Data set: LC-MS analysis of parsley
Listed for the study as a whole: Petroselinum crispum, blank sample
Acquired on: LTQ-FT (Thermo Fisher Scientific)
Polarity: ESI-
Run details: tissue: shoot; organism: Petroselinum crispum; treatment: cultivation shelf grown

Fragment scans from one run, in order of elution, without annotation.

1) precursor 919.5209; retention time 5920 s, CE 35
413.4088 : 7, 431.3418 : 9, 432.4604 : 2, 487.3866 : 13, 488.5154 : 2, 505.3908 : 22, 506.3979 : 5, 755.5443 : 5, 756.6428 : 4, 773.5449 : 100, 774.5616 : 46

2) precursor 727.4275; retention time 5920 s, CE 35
277.2042 : 100, 288.1461 : 9, 339.2050 : 7, 341.1112 : 6, 343.3755 : 6, 387.2360 : 22, 388.3831 : 15, 403.4698 : 14, 405.3240 : 21, 423.2781 : 20, 447.3206 : 6, 456.2231 : 7, 467.5202 : 21, 483.2553 : 5, 501.3019 : 8, 510.3447 : 7, 527.5375 : 6, 531.5660 : 5, 580.0743 : 8, 596.5768 : 7, 609.7549 : 7, 627.7654 : 10, 632.5968 : 5, 655.7510 : 19, 663.0850 : 8, 665.6434 : 5, 667.4268 : 22, 681.0876 : 45, 683.5322 : 15, 691.3640 : 9, 695.6829 : 19, 707.2121 : 11, 709.3565 : 37, 710.2706 : 23, 711.8154 : 14, 723.4222 : 8

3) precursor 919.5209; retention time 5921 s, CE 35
413.4642 : 3, 414.2740 : 4, 431.3741 : 7, 432.3162 : 6, 487.3498 : 6, 488.3740 : 11, 505.4039 : 12, 506.4512 : 15, 507.5075 : 4, 756.5266 : 4, 757.5377 : 4, 773.4938 : 18, 774.5463 : 100, 775.5516 : 60

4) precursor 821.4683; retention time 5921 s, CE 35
249.2868 : 9, 271.1419 : 3, 289.2960 : 47, 307.0977 : 4, 331.0993 : 6, 436.2470 : 2, 485.1661 : 5, 507.3203 : 3, 525.0258 : 25, 529.3503 : 4, 553.5735 : 3, 571.7517 : 3, 732.5287 : 3, 742.5659 : 3, 757.3275 : 16, 775.2252 : 100, 777.8450 : 4, 784.9414 : 12, 786.5914 : 20, 793.1531 : 5, 802.5045 : 18, 803.6465 : 17, 804.6250 : 2

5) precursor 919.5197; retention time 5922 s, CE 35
413.4186 : 6, 431.3362 : 8, 487.3647 : 11, 505.3777 : 18, 755.5500 : 7, 773.5153 : 100

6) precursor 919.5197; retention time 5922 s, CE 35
413.3669 : 6, 414.4473 : 3, 431.3343 : 8, 432.3954 : 2, 487.3470 : 11, 488.4089 : 3, 505.3767 : 21, 506.4900 : 8, 755.5303 : 6, 756.4672 : 3, 773.5124 : 100, 774.6417 : 52

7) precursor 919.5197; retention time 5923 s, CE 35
413.3509 : 4, 414.3151 : 4, 431.3694 : 6, 432.3294 : 5, 487.4179 : 7, 488.3774 : 7, 505.3813 : 11, 506.3613 : 14, 507.4561 : 2, 756.5625 : 6, 773.6978 : 33, 774.5800 : 100, 775.5637 : 31

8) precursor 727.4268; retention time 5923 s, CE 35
224.9425 : 5, 250.8986 : 14, 255.0397 : 12, 273.2088 : 8, 287.1426 : 8, 291.3505 : 25, 296.9258 : 10, 309.1765 : 11, 311.3201 : 12, 371.1901 : 6, 375.0046 : 8, 387.1255 : 6, 388.3130 : 17, 403.4248 : 7, 405.2707 : 27, 449.1055 : 6, 457.1621 : 7, 515.3167 : 8, 541.6763 : 9, 557.2546 : 7, 579.5212 : 7, 580.4337 : 56, 581.4774 : 34, 609.6039 : 29, 652.8317 : 11, 655.4014 : 13, 661.5265 : 7, 668.0378 : 5, 681.2247 : 84, 683.4926 : 17, 691.4445 : 10, 695.6757 : 6, 700.5497 : 26, 708.8720 : 100, 709.5946 : 62, 711.6097 : 10

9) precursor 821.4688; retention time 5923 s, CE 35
289.3071 : 56, 307.3468 : 7, 401.4856 : 3, 485.5572 : 5, 490.2916 : 7, 491.4715 : 7, 507.2736 : 11, 525.1225 : 43, 525.7326 : 2, 533.5956 : 2, 543.3182 : 15, 553.2267 : 6, 560.0876 : 3, 593.6351 : 8, 623.2146 : 5, 637.4777 : 4, 683.7226 : 4, 691.1055 : 2, 749.4106 : 2, 757.2651 : 26, 762.5057 : 14, 771.4202 : 2, 774.6422 : 33, 775.4164 : 100, 784.7433 : 14, 785.4905 : 14, 786.6760 : 22, 803.5613 : 21, 816.1115 : 3

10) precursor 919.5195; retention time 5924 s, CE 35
413.4412 : 5, 431.3004 : 8, 487.4822 : 10, 505.4725 : 18, 755.6073 : 8, 773.5219 : 100

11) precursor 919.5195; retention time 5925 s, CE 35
413.3810 : 6, 414.4149 : 3, 431.3456 : 10, 432.3749 : 3, 487.4093 : 11, 488.4467 : 4, 505.3924 : 23, 506.4305 : 6, 755.5571 : 7, 756.5938 : 3, 773.5656 : 100, 774.5330 : 51

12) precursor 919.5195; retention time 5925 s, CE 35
413.3100 : 4, 414.3840 : 3, 431.3149 : 6, 432.3693 : 6, 487.3893 : 8, 488.4061 : 9, 489.3605 : 2, 505.3826 : 13, 506.4004 : 13, 507.3583 : 3, 756.5389 : 7, 773.7394 : 27, 774.5876 : 100, 775.5349 : 47

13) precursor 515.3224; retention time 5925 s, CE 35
215.0386 : 3, 243.0709 : 4, 243.8811 : 11, 244.9928 : 8, 247.0175 : 4, 258.8417 : 7, 263.0845 : 4, 281.1315 : 2, 292.9615 : 2, 351.1187 : 5, 369.7495 : 3, 395.2057 : 4, 431.8255 : 4, 434.3966 : 6, 445.2629 : 9, 454.3765 : 11, 455.6720 : 8, 469.2052 : 7, 471.4489 : 12, 479.4240 : 12, 487.4825 : 8, 497.3159 : 100, 499.1086 : 8, 500.3824 : 21, 507.1282 : 15, 508.5295 : 7, 509.5654 : 3, 511.1290 : 8, 512.2084 : 9

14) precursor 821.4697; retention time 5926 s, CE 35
253.2416 : 6, 289.1772 : 31, 307.1393 : 3, 426.3442 : 5, 445.1915 : 5, 449.2349 : 3, 490.9648 : 4, 491.9637 : 3, 507.3352 : 6, 525.3956 : 13, 539.3729 : 4, 674.7571 : 3, 677.1524 : 3, 733.1968 : 7, 737.1976 : 3, 757.3238 : 45, 760.0057 : 5, 769.7686 : 5, 773.4958 : 3, 774.9736 : 100, 775.6655 : 74, 776.8417 : 6, 777.6011 : 3, 779.7578 : 6, 784.6616 : 30, 786.1955 : 26, 786.8186 : 10, 789.5496 : 4, 791.7437 : 12, 792.5901 : 4, 802.5313 : 33, 803.5662 : 15, 804.5435 : 16, 806.0178 : 4, 806.8395 : 3, 811.5500 : 5

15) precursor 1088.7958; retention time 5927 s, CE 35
640.9747 : 3, 712.6342 : 8, 713.3917 : 7, 758.4875 : 30, 759.5436 : 18, 789.6639 : 3, 790.8480 : 4, 959.4784 : 2, 1042.7273 : 70, 1043.7596 : 100, 1072.1696 : 2

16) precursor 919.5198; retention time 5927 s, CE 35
413.4480 : 6, 431.3586 : 9, 487.3887 : 9, 505.3841 : 20, 755.5848 : 6, 773.5530 : 100

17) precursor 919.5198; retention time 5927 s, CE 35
413.3727 : 7, 431.3546 : 9, 487.4346 : 11, 488.5110 : 3, 505.4235 : 22, 506.3576 : 4, 755.5569 : 5, 756.5974 : 2, 773.5636 : 100, 774.5462 : 42

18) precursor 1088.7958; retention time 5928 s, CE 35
627.4964 : 2, 668.2208 : 2, 712.5653 : 5, 713.6042 : 11, 714.4852 : 3, 758.4366 : 17, 759.5251 : 42, 760.5488 : 11, 789.4921 : 2, 836.0886 : 2, 918.9913 : 5, 941.1156 : 2, 1042.9980 : 18, 1043.6918 : 100, 1044.6868 : 64, 1045.9216 : 3

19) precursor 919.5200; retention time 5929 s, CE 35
413.3146 : 6, 431.3751 : 7, 487.3702 : 11, 505.3669 : 17, 755.5063 : 5, 773.5106 : 100

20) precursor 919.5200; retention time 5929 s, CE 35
413.3491 : 6, 414.3987 : 2, 431.3207 : 11, 432.3109 : 2, 487.3914 : 12, 488.5136 : 3, 505.3964 : 23, 506.3915 : 8, 755.5818 : 5, 756.5894 : 3, 773.5377 : 100, 774.5535 : 46

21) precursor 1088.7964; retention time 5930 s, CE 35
712.5579 : 14, 713.6633 : 3, 741.7291 : 2, 758.3747 : 40, 759.5080 : 16, 997.8855 : 2, 1042.6372 : 96, 1043.6304 : 100, 1075.9753 : 2

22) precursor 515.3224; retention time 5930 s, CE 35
187.1884 : 6, 207.0917 : 4, 243.0013 : 3, 248.9298 : 5, 261.0042 : 2, 265.7458 : 10, 279.1900 : 22, 280.7359 : 8, 319.8157 : 7, 320.9828 : 7, 326.9775 : 4, 347.3451 : 3, 351.3067 : 2, 357.0908 : 3, 378.3650 : 4, 387.3406 : 6, 390.7050 : 4, 425.1722 : 17, 435.5325 : 3, 443.2909 : 13, 445.3204 : 9, 457.5474 : 11, 461.1008 : 21, 469.1230 : 3, 469.9923 : 4, 471.5117 : 20, 472.2085 : 21, 473.2695 : 6, 479.3409 : 21, 497.2256 : 100, 497.8591 : 3, 499.3968 : 7, 500.3792 : 27, 509.1046 : 17, 511.1342 : 3, 513.4870 : 4

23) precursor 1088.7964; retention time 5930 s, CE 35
495.4607 : 2, 712.6983 : 5, 713.5524 : 8, 714.7115 : 3, 758.4131 : 14, 759.4608 : 30, 760.5309 : 16, 777.6530 : 2, 822.1416 : 2, 1043.6887 : 100, 1044.7620 : 59, 1071.1322 : 2, 1072.2194 : 5

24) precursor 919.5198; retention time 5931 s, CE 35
413.3698 : 6, 431.3771 : 7, 487.4666 : 10, 505.4464 : 17, 755.5534 : 6, 773.5095 : 100

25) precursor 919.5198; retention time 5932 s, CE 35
413.4280 : 6, 431.3185 : 12, 487.3893 : 12, 488.3878 : 4, 505.3599 : 22, 506.4773 : 6, 755.5544 : 5, 756.5839 : 2, 773.5552 : 100, 774.5244 : 44

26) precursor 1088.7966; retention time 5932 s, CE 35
712.5764 : 9, 713.6860 : 12, 723.7466 : 2, 730.8488 : 2, 740.4449 : 2, 758.4528 : 36, 759.4448 : 15, 789.4157 : 7, 790.7795 : 3, 835.8041 : 3, 836.6144 : 4, 926.0623 : 2, 1025.0232 : 3, 1042.5737 : 51, 1043.6223 : 100, 1044.2473 : 3, 1071.3230 : 5

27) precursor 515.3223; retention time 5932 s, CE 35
279.2081 : 5, 325.6578 : 9, 345.4232 : 6, 350.0660 : 2, 370.0229 : 13, 415.4525 : 2, 424.4158 : 3, 441.2142 : 12, 443.3446 : 2, 455.3239 : 6, 457.3759 : 6, 459.3198 : 4, 461.2427 : 3, 465.2166 : 7, 469.4334 : 11, 471.2508 : 42, 473.2247 : 11, 475.3073 : 5, 479.2728 : 6, 480.5699 : 5, 488.1046 : 5, 497.2907 : 100, 499.7126 : 11, 500.4987 : 8, 510.3699 : 4, 511.1887 : 10, 513.1873 : 5

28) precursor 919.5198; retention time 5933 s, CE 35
413.3248 : 5, 414.2875 : 5, 431.3719 : 5, 432.4163 : 6, 487.3966 : 7, 488.4069 : 9, 505.3845 : 11, 506.3922 : 16, 507.4816 : 3, 756.5406 : 4, 757.5895 : 2, 773.8063 : 39, 774.5770 : 100, 775.5635 : 39

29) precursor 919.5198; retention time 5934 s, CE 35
413.3573 : 6, 431.3246 : 8, 487.3736 : 11, 505.4603 : 21, 755.5123 : 4, 773.5457 : 100

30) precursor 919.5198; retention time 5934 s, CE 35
413.3724 : 7, 431.3320 : 9, 432.3047 : 3, 487.4315 : 11, 488.5012 : 4, 505.4003 : 23, 506.4067 : 8, 755.5616 : 5, 756.5897 : 5, 773.5190 : 100, 774.5507 : 58

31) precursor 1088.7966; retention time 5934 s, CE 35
522.4551 : 2, 655.0560 : 2, 713.0355 : 8, 713.8055 : 4, 715.6848 : 4, 756.4645 : 3, 758.2665 : 17, 758.8674 : 14, 759.5840 : 24, 777.4347 : 4, 789.8756 : 3, 834.8468 : 6, 835.7493 : 3, 1015.8170 : 5, 1025.4734 : 2, 1043.3181 : 100, 1043.9425 : 47, 1045.8899 : 4, 1051.3076 : 18, 1072.1399 : 2, 1075.1495 : 8

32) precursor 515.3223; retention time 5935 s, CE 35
175.1239 : 7, 263.0820 : 3, 266.8513 : 3, 271.9712 : 7, 279.3356 : 9, 334.3704 : 5, 345.3517 : 17, 359.0856 : 10, 393.0128 : 6, 395.4364 : 3, 426.1672 : 13, 427.2162 : 17, 452.3583 : 5, 471.3149 : 57, 476.5764 : 3, 497.1270 : 100, 497.7895 : 13, 500.5762 : 11, 507.2855 : 26, 510.3245 : 13

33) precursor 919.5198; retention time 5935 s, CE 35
413.3043 : 5, 414.3237 : 4, 431.4059 : 7, 432.3188 : 6, 487.3849 : 8, 488.4047 : 7, 489.4575 : 2, 505.3904 : 9, 506.3290 : 16, 507.4004 : 5, 756.5358 : 6, 773.5733 : 24, 774.5378 : 100, 775.5755 : 39

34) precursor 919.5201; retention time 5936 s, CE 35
413.3771 : 8, 431.3804 : 8, 487.4257 : 11, 505.3756 : 20, 755.6626 : 6, 773.5141 : 100

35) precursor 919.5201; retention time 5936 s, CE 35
413.3461 : 7, 414.3349 : 2, 431.3104 : 11, 432.3345 : 3, 487.4035 : 11, 488.4879 : 3, 505.3541 : 21, 506.4429 : 6, 755.4751 : 5, 756.4573 : 2, 773.5059 : 100, 774.6188 : 45

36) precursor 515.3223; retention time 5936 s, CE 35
250.8847 : 2, 260.9504 : 5, 265.1537 : 9, 303.1061 : 6, 328.2865 : 8, 340.3086 : 9, 341.2089 : 2, 347.2797 : 33, 371.7900 : 2, 391.4654 : 18, 397.2530 : 8, 402.0623 : 15, 403.2510 : 31, 419.0715 : 6, 429.0331 : 8, 435.2852 : 6, 443.3022 : 16, 457.2670 : 12, 469.5234 : 7, 471.4860 : 34, 472.2289 : 24, 476.3283 : 11, 487.5925 : 18, 497.3614 : 100, 498.6953 : 10, 500.0475 : 12, 509.4266 : 17

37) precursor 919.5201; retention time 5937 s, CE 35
413.3898 : 4, 414.3726 : 3, 431.3703 : 6, 432.3768 : 7, 487.3224 : 8, 488.4142 : 7, 489.3760 : 2, 505.3832 : 12, 506.4496 : 15, 507.4103 : 3, 756.5082 : 4, 773.6947 : 27, 774.5738 : 100, 775.6153 : 34

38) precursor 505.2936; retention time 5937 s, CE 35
157.0301 : 5, 172.0016 : 3, 217.0937 : 3, 227.1778 : 4, 228.9233 : 2, 245.0383 : 8, 253.0629 : 5, 257.1682 : 3, 326.9201 : 3, 334.0849 : 2, 366.2787 : 3, 407.1786 : 5, 413.4962 : 15, 417.6918 : 12, 419.3159 : 3, 421.0838 : 6, 425.5195 : 4, 431.1362 : 4, 433.3348 : 8, 441.3589 : 2, 452.2032 : 5, 458.8526 : 7, 459.4854 : 100, 460.3798 : 6, 461.4415 : 11, 462.4929 : 4, 463.4774 : 3, 469.1577 : 8, 471.2857 : 5, 480.0861 : 4, 486.6808 : 13, 487.5054 : 21, 489.3421 : 11, 503.5305 : 3

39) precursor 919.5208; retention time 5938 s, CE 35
413.4337 : 7, 431.4032 : 11, 487.4227 : 10, 505.4084 : 21, 755.6028 : 5, 773.5086 : 100

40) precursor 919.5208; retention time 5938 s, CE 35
413.3224 : 5, 431.3478 : 9, 432.3654 : 2, 487.3685 : 13, 488.3191 : 3, 505.3740 : 22, 506.3156 : 6, 755.5527 : 5, 773.5258 : 100, 774.5557 : 44
